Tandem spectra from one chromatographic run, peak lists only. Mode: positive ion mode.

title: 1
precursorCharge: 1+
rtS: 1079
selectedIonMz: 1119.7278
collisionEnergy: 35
mzs: [855.317,891.125]
intensities: [100.0,63.9]

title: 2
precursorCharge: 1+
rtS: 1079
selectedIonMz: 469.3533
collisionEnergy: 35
mzs: [174.199,235.068,295.229,307.174,313.252,338.125,341.260,353.007,354.107,371.103,383.285,389.396,405.962,411.887,425.159,428.194,438.927,441.127,451.154,452.389,459.544,460.316]
intensities: [25.0,12.9,45.2,37.2,23.9,41.4,44.5,20.8,17.5,28.6,36.7,11.2,47.8,20.4,52.5,21.0,30.6,29.8,100.0,30.9,47.0,16.9]

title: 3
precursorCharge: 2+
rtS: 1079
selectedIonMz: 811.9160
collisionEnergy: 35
mzs: [665.851,666.579,680.278,681.055,722.819,723.611,728.572,736.818,737.500,788.293,789.024,793.696,794.448,802.207,995.518,1065.583,1066.444,1164.539,1165.542,1166.587,1221.742,1222.656]
intensities: [3.4,13.4,45.4,19.2,12.9,6.5,4.6,100.0,45.9,14.6,11.9,8.2,4.7,6.8,3.4,4.4,6.9,7.8,18.4,7.5,3.8,7.5]

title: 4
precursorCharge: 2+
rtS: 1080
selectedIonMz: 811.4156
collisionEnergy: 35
mzs: [666.232,679.834,680.505,681.461,722.759,723.670,736.718,737.563,788.295,789.010,793.325,794.074,802.262,994.475,995.424,1065.459,1066.485,1164.557,1165.603,1166.615,1221.529,1222.552]
intensities: [11.1,18.6,46.5,3.0,12.6,3.2,100.0,26.1,19.9,5.1,5.5,5.7,5.0,2.7,2.8,5.0,6.3,10.8,16.6,4.3,5.6,7.8]

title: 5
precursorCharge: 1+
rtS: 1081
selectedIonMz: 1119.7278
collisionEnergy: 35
mzs: [909.510,932.660]
intensities: [100.0,83.8]

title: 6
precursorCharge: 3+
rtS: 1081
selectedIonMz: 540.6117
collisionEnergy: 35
mzs: [199.260,262.067,305.008,341.324,347.283,394.120,395.054,395.759,410.305,411.150,441.256,493.974,504.368,510.083,512.895,523.128,529.775,574.742,679.459,736.230,801.532,1049.558]
intensities: [29.3,22.6,19.4,38.9,18.6,27.8,19.4,19.9,27.9,15.2,51.6,26.0,21.5,100.0,63.3,66.8,75.3,26.3,41.7,53.5,23.1,19.2]

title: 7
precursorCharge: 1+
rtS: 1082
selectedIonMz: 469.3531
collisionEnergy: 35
mzs: [195.002,307.334,339.192,341.300,343.272,352.985,355.051,377.108,382.958,392.234,405.047,412.967,419.974,423.371,428.108,433.429,434.866,437.191,442.162,450.872,451.476,460.785]
intensities: [11.7,15.7,12.3,23.8,9.9,60.0,7.9,14.3,34.2,7.9,33.3,10.3,32.8,24.2,11.9,11.6,8.4,10.7,9.3,100.0,50.3,15.5]

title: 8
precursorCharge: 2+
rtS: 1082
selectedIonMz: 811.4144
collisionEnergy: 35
mzs: [439.264,666.207,666.953,680.173,680.961,722.662,727.654,728.430,736.643,737.482,788.236,789.081,793.535,801.904,995.363,1065.427,1066.438,1164.579,1165.573,1166.554,1221.547,1222.558]
intensities: [2.9,12.0,3.0,47.5,10.9,13.4,5.2,3.8,100.0,25.0,22.6,4.7,9.0,7.0,2.7,6.2,4.9,16.7,13.9,5.6,5.6,4.5]

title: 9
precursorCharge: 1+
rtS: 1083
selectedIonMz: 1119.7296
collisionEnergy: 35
mzs: [527.475,577.078,718.605,1091.696,1102.088]
intensities: [42.8,13.7,44.4,30.4,100.0]

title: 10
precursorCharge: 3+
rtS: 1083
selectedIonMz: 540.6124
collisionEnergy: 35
mzs: [262.111,278.213,284.486,294.989,327.103,394.000,419.216,468.561,472.212,491.322,492.431,508.831,512.091,516.548,521.770,523.397,531.458,578.394,679.846,709.078,736.226,796.335]
intensities: [6.8,7.9,9.9,15.0,17.2,9.1,21.8,12.6,9.3,72.2,21.8,13.9,20.1,10.6,43.5,6.9,8.7,15.0,21.9,7.8,100.0,14.9]

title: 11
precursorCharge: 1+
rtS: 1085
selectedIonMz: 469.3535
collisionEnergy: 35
mzs: [234.989,280.218,306.979,319.263,322.010,323.980,329.202,332.973,335.838,341.183,370.190,397.374,405.103,413.012,424.394,425.097,434.874,443.683,446.886,451.092,454.015,455.269]
intensities: [13.6,9.8,23.5,18.8,9.7,13.5,8.6,9.8,8.4,100.0,12.2,7.8,16.8,11.4,14.1,12.5,18.9,27.3,8.4,18.1,10.3,17.9]

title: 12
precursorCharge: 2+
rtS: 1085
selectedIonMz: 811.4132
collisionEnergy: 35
mzs: [665.823,666.501,680.134,680.940,722.444,723.048,728.182,736.675,737.468,788.183,788.918,793.546,801.559,802.186,995.494,1065.486,1066.527,1164.543,1165.550,1166.538,1221.544,1222.531]
intensities: [5.2,10.4,49.2,18.9,3.6,13.5,5.2,100.0,26.3,15.2,5.0,10.7,3.5,3.9,3.4,7.2,4.8,11.6,16.3,7.3,4.4,7.9]

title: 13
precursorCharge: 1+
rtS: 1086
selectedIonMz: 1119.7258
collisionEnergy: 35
mzs: [678.387,864.679,962.582,1061.762,1101.306]
intensities: [100.0,69.5,52.7,89.7,22.4]

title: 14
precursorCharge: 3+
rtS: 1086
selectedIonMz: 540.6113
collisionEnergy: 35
mzs: [159.245,197.188,267.831,305.281,316.000,347.215,359.186,367.021,382.989,394.978,410.972,413.134,427.352,441.425,460.408,491.250,500.229,506.021,509.344,522.030,566.780,736.262]
intensities: [8.8,12.4,15.6,8.1,11.4,8.1,10.4,7.3,17.4,11.5,9.2,41.2,9.8,21.6,24.8,33.3,10.4,33.7,73.5,7.0,11.2,100.0]

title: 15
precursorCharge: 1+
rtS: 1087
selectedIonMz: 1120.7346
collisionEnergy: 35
mzs: [560.244,605.519,670.222,738.622,778.546,858.182,877.924,879.123,890.038,896.293,920.789,948.443,959.185,964.521,990.030,1007.714,1010.162,1010.933,1077.471,1088.747,1093.725,1102.595]
intensities: [13.2,21.7,12.4,12.9,26.5,13.7,14.7,12.4,15.5,14.2,9.5,11.9,10.6,8.3,100.0,18.8,7.1,9.8,10.0,12.2,60.0,19.7]

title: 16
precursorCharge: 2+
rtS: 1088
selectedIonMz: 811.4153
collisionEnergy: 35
mzs: [308.184,666.179,680.111,681.021,722.697,723.488,728.060,736.608,737.449,787.883,788.593,793.276,793.962,801.752,994.376,1065.519,1066.462,1164.531,1165.534,1166.579,1221.588,1222.581]
intensities: [2.4,11.3,46.2,9.5,12.1,2.7,4.9,100.0,20.4,7.7,16.7,5.8,7.7,6.6,3.5,7.3,5.3,14.6,13.4,3.4,5.6,5.2]

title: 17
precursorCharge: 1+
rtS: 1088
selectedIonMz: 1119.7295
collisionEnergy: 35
mzs: [414.440,609.604,671.328,909.705,1008.074,1075.913,1087.619]
intensities: [23.2,82.3,95.3,75.8,19.3,100.0,19.3]

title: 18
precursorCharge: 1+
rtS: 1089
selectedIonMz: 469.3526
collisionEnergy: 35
mzs: [205.178,224.137,226.184,301.207,305.027,307.316,325.238,330.127,341.148,342.960,348.265,352.945,366.832,369.817,379.802,394.868,400.867,405.267,410.106,420.281,439.153,452.679]
intensities: [6.5,4.9,4.4,5.2,6.7,5.3,4.8,5.6,100.0,3.0,11.3,12.0,4.9,8.0,5.7,5.0,4.7,4.2,11.7,7.1,4.7,3.0]

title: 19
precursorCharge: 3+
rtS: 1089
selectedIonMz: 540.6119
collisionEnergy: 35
mzs: [228.018,231.301,320.973,344.727,358.640,366.121,379.150,419.059,453.993,459.180,477.238,491.247,493.015,522.624,523.232,524.403,530.645,596.761,680.775,736.431,772.514,808.545]
intensities: [27.0,35.0,34.2,27.2,74.7,32.6,21.0,96.0,44.5,11.9,42.1,21.0,43.9,95.7,12.6,100.0,48.6,51.8,52.6,98.1,38.2,47.7]

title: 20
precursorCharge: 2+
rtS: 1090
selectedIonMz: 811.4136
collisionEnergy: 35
mzs: [665.818,666.420,679.837,680.557,722.304,723.195,727.725,728.490,736.664,737.505,788.437,793.726,801.786,994.502,995.383,1065.529,1066.490,1164.501,1165.537,1166.568,1221.653,1222.560]
intensities: [5.1,12.1,16.6,45.6,3.6,12.8,5.5,3.8,100.0,31.1,23.3,8.3,4.8,3.0,4.4,6.9,7.4,10.9,19.8,4.7,4.9,7.3]

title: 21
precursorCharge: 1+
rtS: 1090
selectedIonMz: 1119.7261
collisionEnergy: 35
mzs: [781.509,880.702,1009.664,1075.764,1091.731]
intensities: [84.2,87.9,100.0,89.9,83.3]

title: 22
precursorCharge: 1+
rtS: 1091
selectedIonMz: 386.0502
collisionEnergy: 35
mzs: [208.962,239.977,256.999,311.062]
intensities: [8.0,9.3,100.0,11.6]

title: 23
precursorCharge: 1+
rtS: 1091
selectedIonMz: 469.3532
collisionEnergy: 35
mzs: [169.112,205.256,235.207,238.048,257.000,307.141,308.051,328.709,330.243,341.133,346.966,356.707,362.986,370.131,388.308,404.867,410.132,427.881,433.362,442.409,450.925,459.902]
intensities: [6.3,7.9,6.8,5.0,6.4,14.4,9.8,5.1,26.4,34.8,5.0,6.0,11.0,4.7,12.1,7.8,100.0,13.6,11.1,4.9,11.9,12.8]

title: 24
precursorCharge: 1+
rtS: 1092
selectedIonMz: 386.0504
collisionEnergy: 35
mzs: [208.999,240.037,257.023,310.957,368.061]
intensities: [8.8,7.8,100.0,10.6,2.1]

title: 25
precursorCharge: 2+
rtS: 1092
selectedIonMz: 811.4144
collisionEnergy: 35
mzs: [666.250,667.045,679.829,680.492,681.388,722.716,723.525,727.750,728.378,736.705,737.468,788.445,793.079,794.070,801.757,1065.462,1066.471,1164.537,1165.592,1166.627,1221.528,1222.605]
intensities: [11.7,3.5,19.6,40.5,3.3,15.3,4.1,3.5,3.8,100.0,26.1,19.1,4.4,6.0,4.5,6.8,6.9,11.1,15.1,4.2,4.9,6.7]

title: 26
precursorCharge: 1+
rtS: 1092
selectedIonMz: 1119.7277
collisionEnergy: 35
mzs: [449.218,655.504,693.641,876.260,1034.673,1039.691,1101.289]
intensities: [71.6,68.2,38.1,61.4,54.4,100.0,13.8]

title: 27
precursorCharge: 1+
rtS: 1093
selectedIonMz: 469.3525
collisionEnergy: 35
mzs: [242.960,268.721,300.038,308.140,330.157,339.159,340.091,340.945,346.902,347.852,350.664,369.247,409.973,422.873,437.012,439.143,460.754]
intensities: [2.3,4.8,2.7,6.2,9.9,5.7,2.3,6.5,2.7,9.8,4.1,5.7,100.0,2.7,4.7,4.7,3.5]

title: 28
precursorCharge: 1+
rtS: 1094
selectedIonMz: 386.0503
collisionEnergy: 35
mzs: [208.958,240.009,256.998,310.978]
intensities: [9.4,8.1,100.0,11.3]

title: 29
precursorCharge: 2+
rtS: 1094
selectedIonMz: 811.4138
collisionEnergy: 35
mzs: [666.239,667.126,680.350,681.396,722.741,723.595,728.062,736.302,737.089,788.427,793.179,793.934,802.172,995.475,1065.580,1066.502,1164.421,1165.559,1166.641,1221.443,1222.593,1223.629]
intensities: [12.2,3.5,53.1,4.5,11.3,4.7,6.1,11.0,100.0,26.0,5.2,7.6,3.1,3.1,3.7,5.7,10.7,15.3,5.4,3.1,9.5,3.9]

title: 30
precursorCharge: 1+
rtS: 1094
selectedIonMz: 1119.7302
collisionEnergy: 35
mzs: [649.060,667.316,940.657,987.694,1076.061]
intensities: [41.5,25.6,100.0,73.9,13.3]

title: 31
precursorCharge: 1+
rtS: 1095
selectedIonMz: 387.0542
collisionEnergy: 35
mzs: [208.997,209.984,239.927,241.071,257.000,257.952,311.167,312.129,369.065]
intensities: [7.6,7.2,6.8,7.2,67.5,100.0,4.2,13.8,2.8]

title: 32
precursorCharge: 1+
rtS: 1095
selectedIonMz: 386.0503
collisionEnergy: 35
mzs: [209.031,239.911,256.995,311.074]
intensities: [8.2,8.6,100.0,10.2]

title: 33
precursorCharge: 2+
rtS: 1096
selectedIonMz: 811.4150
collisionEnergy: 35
mzs: [666.140,666.948,680.203,681.043,722.394,723.194,728.547,736.684,737.457,788.162,789.006,793.498,794.474,801.909,1065.472,1066.397,1164.492,1165.586,1166.519,1221.579,1222.546,1223.512]
intensities: [12.2,4.2,51.5,7.7,5.2,9.2,6.1,100.0,21.9,14.3,6.7,7.8,3.9,3.9,4.6,4.6,10.5,12.9,4.3,5.7,5.2,3.3]

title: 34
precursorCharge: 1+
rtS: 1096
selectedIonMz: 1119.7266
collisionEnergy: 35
mzs: [827.987,845.341,876.213,886.713,917.684,920.563,956.425,1098.702,1101.658]
intensities: [36.8,21.3,16.6,40.0,100.0,36.8,80.5,30.0,13.3]

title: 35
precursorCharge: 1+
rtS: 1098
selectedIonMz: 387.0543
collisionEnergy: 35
mzs: [208.945,210.010,239.936,241.004,257.076,258.031,311.161,312.019,369.007]
intensities: [8.4,7.0,7.1,8.5,68.4,100.0,5.0,15.8,4.3]

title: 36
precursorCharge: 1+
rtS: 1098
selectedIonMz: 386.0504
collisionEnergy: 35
mzs: [209.015,239.983,256.977,311.112]
intensities: [8.8,7.3,100.0,10.2]

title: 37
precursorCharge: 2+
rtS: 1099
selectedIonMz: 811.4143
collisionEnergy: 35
mzs: [666.128,666.912,680.204,681.004,722.723,723.541,728.335,736.661,737.471,788.441,793.590,794.254,801.813,1065.424,1066.467,1067.503,1164.498,1165.538,1166.636,1221.451,1222.556,1223.609]
intensities: [13.2,3.3,56.0,9.6,15.4,3.9,3.3,100.0,34.5,24.6,6.0,4.3,4.2,4.5,7.2,2.4,11.0,14.3,5.0,3.2,7.3,2.5]

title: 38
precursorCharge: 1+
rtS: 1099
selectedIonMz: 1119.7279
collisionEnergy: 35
mzs: [615.201,684.132,819.357,888.189,894.678,1056.843]
intensities: [50.2,24.5,40.5,47.0,89.9,100.0]

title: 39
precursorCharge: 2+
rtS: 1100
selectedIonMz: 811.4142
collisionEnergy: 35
mzs: [666.207,666.954,680.153,681.015,722.776,723.594,728.109,736.265,736.972,737.822,788.580,793.199,793.973,801.930,995.470,1065.478,1066.450,1164.523,1165.537,1166.555,1221.611,1222.627]
intensities: [16.1,3.5,49.7,10.9,14.0,4.2,8.1,29.3,100.0,8.1,22.5,6.4,6.6,6.0,3.6,5.9,5.9,10.1,17.9,7.4,4.5,7.2]

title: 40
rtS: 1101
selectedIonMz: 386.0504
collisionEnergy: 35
mzs: [208.980,240.050,256.989,310.999,326.167,368.110]
intensities: [8.6,8.3,100.0,12.2,3.2,2.2]

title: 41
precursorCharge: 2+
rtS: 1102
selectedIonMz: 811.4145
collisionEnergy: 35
mzs: [665.743,666.411,680.123,680.984,722.730,723.473,728.115,736.348,737.003,737.957,788.179,789.039,793.278,794.052,802.051,1065.484,1066.429,1164.549,1165.567,1166.599,1221.566,1222.543]
intensities: [6.8,11.2,61.7,12.3,16.6,4.1,6.5,47.3,100.0,4.4,22.2,6.4,5.6,8.0,6.8,6.8,7.9,11.7,19.8,5.1,7.0,8.6]

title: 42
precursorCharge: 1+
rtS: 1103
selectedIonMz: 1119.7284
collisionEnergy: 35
mzs: [764.429,847.116,1005.747,1035.470,1039.299,1075.629,1089.461]
intensities: [100.0,37.5,55.8,58.1,61.7,19.5,71.7]

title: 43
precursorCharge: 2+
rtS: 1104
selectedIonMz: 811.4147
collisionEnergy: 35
mzs: [665.796,666.544,680.096,680.963,722.691,727.800,728.598,736.790,788.159,789.026,793.115,793.913,801.815,994.397,995.348,1065.474,1066.490,1164.606,1165.561,1166.549,1221.586,1222.533]
intensities: [5.3,6.8,36.2,6.6,8.9,3.0,2.3,100.0,13.4,3.9,5.2,6.2,3.3,2.5,2.4,5.4,4.1,12.0,9.5,3.7,4.1,5.1]

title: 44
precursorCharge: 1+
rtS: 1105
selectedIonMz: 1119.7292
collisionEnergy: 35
mzs: [649.042,1087.226,1091.162]
intensities: [100.0,38.2,24.4]

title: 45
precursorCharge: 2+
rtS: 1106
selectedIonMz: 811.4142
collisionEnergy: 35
mzs: [308.221,666.118,667.026,680.179,680.997,722.300,723.041,727.682,736.693,737.583,788.209,788.923,793.588,801.769,995.615,1065.426,1066.452,1164.563,1165.545,1166.610,1221.594,1222.578]
intensities: [3.4,14.5,3.0,48.9,10.1,3.5,15.5,3.8,100.0,29.0,14.2,4.2,10.8,3.0,3.8,3.5,5.1,12.7,17.5,5.2,3.9,6.1]

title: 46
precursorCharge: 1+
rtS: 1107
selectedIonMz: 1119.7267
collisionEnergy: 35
mzs: [658.413,764.888,1008.448,1040.461,1070.200]
intensities: [11.6,25.9,64.8,100.0,67.1]

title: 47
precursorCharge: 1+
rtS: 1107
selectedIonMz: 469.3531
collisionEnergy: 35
mzs: [209.118,279.151,303.127,304.246,307.181,313.136,340.045,341.917,343.025,377.904,378.773,388.411,393.107,394.125,410.298,416.864,423.228,424.058,425.150,434.093,451.169,451.942]
intensities: [9.2,19.2,12.7,27.0,12.4,14.8,53.3,17.0,27.2,12.0,26.1,10.2,21.5,15.6,40.5,13.6,14.7,12.2,25.3,15.2,100.0,13.6]

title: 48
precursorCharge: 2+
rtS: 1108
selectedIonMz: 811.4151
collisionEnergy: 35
mzs: [665.684,666.512,680.214,680.994,722.749,723.706,727.826,736.683,737.483,788.230,789.086,793.550,794.362,802.170,994.310,1065.496,1066.499,1164.535,1165.540,1166.574,1221.753,1222.637]
intensities: [4.4,8.3,43.1,10.9,11.6,3.9,3.3,100.0,28.1,19.9,6.8,7.0,4.6,3.3,3.0,3.5,5.6,9.7,13.8,4.9,4.8,6.1]

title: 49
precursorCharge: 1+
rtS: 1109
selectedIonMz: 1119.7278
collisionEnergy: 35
mzs: [764.924,866.198,877.813,963.315,968.194,1043.023,1087.101,1087.803]
intensities: [100.0,7.8,30.0,10.7,15.7,10.9,7.4,39.9]

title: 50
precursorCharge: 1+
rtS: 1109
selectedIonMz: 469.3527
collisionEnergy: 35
mzs: [192.873,273.221,288.910,303.838,307.345,340.191,343.182,355.004,356.293,379.073,403.445,405.169,408.245,409.070,410.013,413.167,415.307,439.095,448.687,451.103,451.886,453.265]
intensities: [10.6,11.3,14.3,21.4,28.5,51.7,20.8,14.6,16.6,9.4,22.8,7.1,9.5,15.8,7.8,22.5,18.8,29.7,28.3,100.0,7.3,38.9]

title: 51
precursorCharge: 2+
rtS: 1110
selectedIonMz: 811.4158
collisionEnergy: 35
mzs: [665.819,666.582,680.154,681.083,722.595,723.400,727.613,736.303,736.981,737.906,788.249,788.932,793.164,794.058,801.765,995.521,1065.478,1066.481,1164.463,1165.478,1166.516,1222.564]
intensities: [5.2,9.4,57.9,13.8,9.1,5.7,4.4,38.0,100.0,7.4,17.3,7.6,5.5,6.6,5.2,3.7,6.3,4.4,13.7,17.5,5.0,6.5]

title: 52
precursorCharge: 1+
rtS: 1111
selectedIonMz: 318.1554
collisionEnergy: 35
mzs: [112.101,139.139,144.187,157.160,175.147,201.063,239.139,240.234,258.078,259.156,283.018,300.130,301.135]
intensities: [3.5,3.3,33.9,22.4,100.0,5.9,3.0,4.3,22.9,3.1,2.5,97.9,74.4]

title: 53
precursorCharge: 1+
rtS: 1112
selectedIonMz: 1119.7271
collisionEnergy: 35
mzs: [537.011,571.979,588.829,723.532,764.007,764.934,813.127,876.805,943.089,1061.262,1074.160,1075.400]
intensities: [13.1,27.3,35.6,28.1,100.0,79.4,16.5,10.4,30.3,55.3,23.3,65.3]

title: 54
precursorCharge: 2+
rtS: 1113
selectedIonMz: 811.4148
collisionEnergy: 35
mzs: [666.141,666.924,679.880,680.544,722.677,728.159,736.246,737.002,787.780,788.541,793.134,793.974,801.638,994.370,995.523,1065.385,1066.458,1164.522,1165.570,1166.611,1221.592,1222.577]
intensities: [12.5,4.0,26.3,49.3,16.6,5.8,46.4,100.0,8.9,19.4,6.0,9.0,6.1,4.4,4.1,5.2,7.4,18.3,16.6,5.2,6.7,6.5]

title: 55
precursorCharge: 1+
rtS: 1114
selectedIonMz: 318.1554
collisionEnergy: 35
mzs: [144.078,157.120,158.097,175.170,201.134,239.126,240.192,258.125,259.068,283.235,300.131,301.219]
intensities: [29.9,28.3,65.5,93.4,5.5,3.9,3.4,30.3,3.1,2.6,100.0,86.7]

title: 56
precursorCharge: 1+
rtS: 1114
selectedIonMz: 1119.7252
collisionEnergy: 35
mzs: [704.079,765.078,896.238,952.240,970.485,1023.362,1055.507,1075.362,1087.544,1089.781,1091.464]
intensities: [14.7,36.5,61.2,51.1,18.5,60.1,68.8,18.4,100.0,19.7,83.8]

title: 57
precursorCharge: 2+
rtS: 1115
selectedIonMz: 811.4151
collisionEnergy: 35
mzs: [666.214,666.982,680.190,680.943,722.821,723.773,727.605,736.360,736.993,788.370,789.031,793.560,994.421,995.384,1065.360,1066.554,1164.500,1165.513,1166.514,1221.572,1222.639,1223.652]
intensities: [13.5,4.8,45.5,17.1,14.6,5.2,5.2,35.8,100.0,17.7,6.6,8.0,3.1,2.7,3.6,5.7,11.0,18.6,5.6,4.3,7.9,3.8]

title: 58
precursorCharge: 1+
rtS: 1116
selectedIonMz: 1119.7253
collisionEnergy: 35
mzs: [358.405,524.332,956.586,962.464,1008.319,1020.827,1086.505,1100.948]
intensities: [10.9,47.8,67.0,43.4,51.3,22.2,100.0,28.8]

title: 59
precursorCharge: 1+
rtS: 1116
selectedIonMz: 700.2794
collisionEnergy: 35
mzs: [205.144,221.119,235.009,261.302,271.341,283.127,291.100,309.092,323.311,341.105,358.677,398.487,507.796,519.787,532.345,543.303,594.342,646.651,652.359,663.030,666.868,682.482]
intensities: [19.5,2.4,100.0,5.2,8.0,4.1,2.9,8.0,24.4,62.9,10.1,3.3,3.5,14.9,4.0,3.0,8.5,7.1,4.9,5.9,7.8,13.5]

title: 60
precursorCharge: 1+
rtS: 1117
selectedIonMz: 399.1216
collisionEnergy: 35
mzs: [160.200,237.063,279.063]
intensities: [27.9,100.0,4.7]

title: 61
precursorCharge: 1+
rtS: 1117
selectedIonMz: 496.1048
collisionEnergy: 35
mzs: [146.184,196.001,202.929,214.169,258.957,271.262,274.105,277.182,330.933,334.057,336.989,373.222,375.246,397.019,398.768,448.321,449.871,460.387,467.195,468.093,478.222,479.105]
intensities: [3.7,8.4,5.1,9.2,4.2,13.3,7.1,6.3,4.2,8.6,4.0,12.1,6.1,8.3,61.3,3.7,25.8,13.8,11.2,6.3,77.0,100.0]

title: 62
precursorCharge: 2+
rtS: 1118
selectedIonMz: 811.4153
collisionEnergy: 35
mzs: [666.182,667.092,680.118,680.971,722.735,727.700,736.648,737.477,787.770,788.490,793.169,794.014,801.828,994.451,995.476,1065.385,1066.469,1164.618,1165.579,1166.592,1221.544,1222.568]
intensities: [13.3,3.7,50.1,11.5,13.8,4.5,100.0,26.9,5.1,17.2,6.0,5.6,4.1,4.0,3.8,6.7,4.9,13.0,14.8,4.3,5.3,6.7]

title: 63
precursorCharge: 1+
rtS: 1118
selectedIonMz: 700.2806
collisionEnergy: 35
mzs: [202.173,217.050,235.151,271.090,311.090,322.827,327.969,341.033,358.664,398.284,423.481,457.366,458.130,471.378,516.914,519.488,520.241,537.413,571.421,592.256,664.107,682.150]
intensities: [3.5,3.6,100.0,3.5,6.5,11.5,5.0,73.8,7.2,4.6,6.1,3.1,5.0,4.0,5.6,10.6,3.0,5.1,3.5,3.4,6.9,14.5]

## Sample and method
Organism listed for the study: Brassica oleracea var. capitata
Instrument: LTQ-FT (Thermo Fisher Scientific)
Sample: cultivar: K7-705; tissue: leaf; organism: Brassica oleracea var. capitata
Data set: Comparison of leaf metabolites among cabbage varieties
